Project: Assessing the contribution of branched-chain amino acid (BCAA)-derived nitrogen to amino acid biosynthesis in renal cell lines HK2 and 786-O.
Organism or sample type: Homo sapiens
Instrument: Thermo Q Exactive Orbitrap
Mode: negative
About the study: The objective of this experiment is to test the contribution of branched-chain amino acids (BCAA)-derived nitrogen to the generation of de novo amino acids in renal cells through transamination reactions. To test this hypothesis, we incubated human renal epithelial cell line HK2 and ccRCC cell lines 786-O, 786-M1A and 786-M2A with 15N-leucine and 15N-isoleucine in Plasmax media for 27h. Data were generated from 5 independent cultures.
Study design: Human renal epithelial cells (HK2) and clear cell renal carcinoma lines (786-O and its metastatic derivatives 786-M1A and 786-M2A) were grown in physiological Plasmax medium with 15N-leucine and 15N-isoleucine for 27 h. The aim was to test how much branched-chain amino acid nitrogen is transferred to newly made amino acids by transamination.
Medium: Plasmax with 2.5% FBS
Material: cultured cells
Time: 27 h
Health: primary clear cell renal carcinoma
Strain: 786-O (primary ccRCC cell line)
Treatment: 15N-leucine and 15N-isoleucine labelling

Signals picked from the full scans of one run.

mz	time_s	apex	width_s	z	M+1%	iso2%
545.010	543	4.8e4	15	-	-	-
99.081	543	4.8e4	9	-	-	-
124.002	544	6.8e5	15	-	-	-
299.968	544	4.5e5	23	-	-	-
124.022	544	3.0e5	14	-	-	-
124.014	544	2.0e5	18	-	-	-
251.164	544	1.9e5	212	-	-	-
335.094	544	1.4e5	22	-	-	-
711.992	544	9.6e4	18	-	-	-
523.963	544	9.3e4	26	-	-	-
219.164	544	9.3e4	71	-	-	-
219.184	544	8.2e4	17	-	-	-
244.118	544	7.2e4	24	-	-	-
604.987	544	6.6e4	20	-	-	-
273.007	544	5.8e4	13	-	-	-
362.138	544	5.8e4	10	-	-	-
214.832	546	4.6e5	149	-	-	-
125.004	546	3.6e5	22	-	-	-
453.926	546	1.9e5	22	-	-	-
135.081	546	1.3e5	205	-	-	-
141.092	546	1.1e5	200	-	-	-
124.046	546	9.3e4	19	-	-	-
221.149	546	8.8e4	200	-	-	-
114.901	546	6.5e4	67	-	-	-
102.056	547	3.6e5	26	-	-	-
123.994	547	2.5e5	5	-	-	-
152.035	547	2.5e5	472	-	-	-
272.007	547	2.0e5	23	-	-	-
166.050	547	9.3e4	293	-	-	-
437.115	547	5.8e4	12	-	-	-
350.859	547	5.8e4	19	-	-	-
563.955	547	5.6e4	9	-	-	-
90.971	548	5.2e5	12	-	-	-
177.091	548	9.7e4	147	-	-	-
507.148	548	5.8e4	28	-	-	-
78.919	550	1.5e5	12	-	-	-
222.764	550	6.3e4	17	-	-	-
670.959	550	5.1e4	9	-	-	-
313.050	550	5.0e4	9	-	-	-
128.035	551	2.2e5	69	-	-	-
376.967	551	1.6e5	27	-	-	-
416.960	551	9.5e4	13	-	-	-
94.029	551	7.7e4	84	-	-	-
126.905	551	7.7e4	108	-	-	-
93.019	551	6.2e4	29	-	-	-
206.046	551	5.3e4	14	-	-	-
138.019	552	7.0e5	52	-	-	-
105.936	552	5.1e5	8	-	-	-
436.112	552	3.3e5	21	-	-	-
313.930	552	3.1e5	18	-	-	-
195.905	552	2.2e5	28	-	-	-
260.979	552	2.0e5	15	-	-	-
94.038	552	1.9e5	452	-	-	-
310.901	552	1.7e5	18	-	-	-
254.881	552	1.6e5	18	-	-	-
273.882	552	8.4e4	17	-	-	-
482.931	552	6.2e4	9	-	-	-
272.882	553	3.2e5	103	-	-	-
269.963	553	1.8e5	16	-	-	-
335.935	553	1.2e5	10	-	-	-
119.035	553	9.6e4	59	-	-	-
192.911	553	9.0e4	22	-	-	-
116.959	553	6.8e4	108	-	-	-
332.858	553	6.2e4	10	-	-	-
90.971	555	5.7e5	17	-	-	-
130.062	555	3.0e5	4	-	-	-
258.981	555	2.1e5	15	-	-	-
146.965	555	2.1e5	15	-	-	-
417.187	555	9.9e4	27	-	-	-
219.185	555	9.6e4	17	-	-	-
244.170	555	6.6e4	9	-	-	-
375.928	555	5.8e4	9	-	-	-
187.097	555	5.0e4	61	-	-	-
391.907	555	4.9e4	8	-	-	-
330.170	555	4.9e4	34	-	-	-
441.899	555	4.7e4	8	-	-	-
215.032	556	5.7e5	17	1	9	34
95.980	556	4.2e5	17	-	-	-
242.051	556	4.0e5	26	-	-	-
78.919	556	1.4e5	13	-	-	-
162.959	556	1.2e5	14	-	-	-
277.046	556	9.1e4	10	-	-	-
292.890	556	9.0e4	17	-	-	-
330.860	556	5.8e4	13	-	-	-
196.902	556	5.6e4	17	-	-	-
170.996	557	5.7e5	61	-	-	-
235.953	557	4.0e5	96	-	-	-
233.923	557	2.0e5	17	-	-	-
113.024	557	1.7e5	35	-	-	-
252.883	557	1.6e5	21	-	-	-
234.921	557	1.4e5	15	-	-	-
228.931	557	1.1e5	12	-	-	-
188.938	557	6.6e4	12	-	-	-
94.977	557	5.1e4	15	-	-	-
183.015	557	5.0e4	15	-	-	-
203.028	557	4.7e4	8	-	-	-
80.917	559	1.9e5	26	-	-	-
310.113	559	1.8e5	11	-	-	-
364.091	559	1.4e5	19	-	-	-
210.931	559	1.2e5	19	-	-	-
286.911	559	9.9e4	18	-	-	-
143.034	559	8.7e4	28	-	-	-
299.040	559	5.8e4	6	-	-	-
172.965	559	4.7e4	10	-	-	-
128.035	560	2.2e5	5	-	-	-
167.057	560	1.2e5	185	-	-	-
349.160	560	7.5e4	11	-	-	-
283.101	560	7.3e4	7	-	-	-
298.000	560	6.9e4	6	-	-	-
288.908	560	5.0e4	13	-	-	-
173.957	561	6.6e5	20	1	14	-
262.005	561	1.9e5	11	-	-	-
170.082	561	1.4e5	117	-	-	-
304.015	561	1.2e5	15	-	-	-
117.928	561	1.0e5	22	-	-	-
122.032	561	9.3e4	146	-	-	-
238.108	561	8.6e4	83	-	-	-
279.076	561	8.5e4	10	-	-	-
109.052	561	6.7e4	19	-	-	-
199.133	561	6.0e4	38	-	-	-
411.059	561	5.9e4	7	-	-	-
103.999	562	5.2e5	20	-	-	-
277.058	562	5.1e5	14	-	-	-
96.969	562	4.9e5	29	-	-	-
301.058	562	4.2e5	11	1	8	-
164.035	562	2.9e5	145	-	-	-
93.045	562	1.7e5	6	-	-	-
155.946	562	1.4e5	19	-	-	-
115.920	562	1.4e5	29	-	-	-
258.008	562	1.2e5	15	-	-	-
374.093	562	7.5e4	18	-	-	-
214.070	562	5.8e4	38	-	-	-
302.072	562	5.7e4	14	-	-	-
239.076	562	5.6e4	14	-	-	-
389.076	562	5.2e4	7	-	-	-
371.065	562	4.9e4	18	-	-	-
334.125	564	5.7e5	14	1	18	-
89.037	564	4.1e5	13	-	-	-
281.150	564	1.4e5	209	-	-	-
260.128	564	9.3e4	82	-	-	-
406.004	564	8.3e4	11	-	-	-
196.053	564	8.1e4	9	-	-	-
293.015	564	7.4e4	14	-	-	-
284.267	564	5.0e4	11	-	-	-
235.120	564	4.8e4	20	-	-	-
96.977	565	3.4e5	83	-	-	-
76.970	565	3.2e5	24	-	-	-
310.125	565	2.5e5	11	-	-	-
305.095	565	1.9e5	15	-	-	-
154.067	565	1.6e5	25	-	-	-
271.101	565	1.3e5	21	-	-	-
394.145	565	1.3e5	15	-	-	-
589.214	565	8.8e4	8	-	-	-
343.062	565	7.5e4	29	-	-	-
458.146	565	5.8e4	8	-	-	-
327.076	565	5.5e4	13	-	-	-
121.029	566	8.4e5	88	-	-	-
102.056	566	4.0e5	19	-	-	-
128.035	566	2.5e5	25	-	-	-
192.036	566	2.0e5	19	-	-	-
261.131	566	1.5e5	13	-	-	-
341.149	566	1.4e5	19	-	-	-
215.092	566	8.9e4	37	-	-	-
130.067	566	6.6e4	8	-	-	-
436.164	567	2.0e5	11	-	-	-
131.059	567	1.1e5	15	-	-	-
96.984	567	9.5e4	87	-	-	-
330.023	567	6.9e4	24	-	-	-
201.076	567	6.8e4	53	-	-	-
129.092	569	4.9e5	26	-	-	-
114.056	569	3.3e5	56	-	-	-
309.131	569	2.0e5	23	-	-	-
186.019	569	1.9e5	15	-	-	-
540.215	569	1.8e5	13	-	-	-
215.039	569	1.5e5	21	-	-	-
466.166	569	1.4e5	28	1	31	-
170.054	569	9.9e4	13	-	-	-
329.027	569	9.6e4	23	-	-	-
693.266	569	9.5e4	11	-	-	-
269.981	569	6.3e4	19	-	-	-
562.196	569	5.4e4	14	-	-	-
96.020	569	5.2e4	11	-	-	-
214.044	570	2.6e5	19	-	-	-
154.055	570	2.4e5	16	-	-	-
304.026	570	2.2e5	18	-	-	-
289.116	570	2.2e5	16	-	-	-
154.055	570	2.1e5	24	-	-	-
251.960	570	1.3e5	30	-	-	-
88.037	570	9.9e4	6	-	-	-
172.142	570	8.0e4	25	-	-	-
649.302	570	7.2e4	5	-	-	-
86.024	570	6.8e4	32	-	-	-
226.108	570	6.4e4	10	-	-	-
78.957	570	5.9e4	16	-	-	-
191.128	570	4.9e4	27	-	-	-
154.114	570	4.8e4	18	-	-	-
169.098	571	6.9e5	30	1	10	-
110.072	571	2.7e5	25	-	-	-
188.092	571	2.5e5	78	-	-	-
127.076	571	1.9e5	124	-	-	-
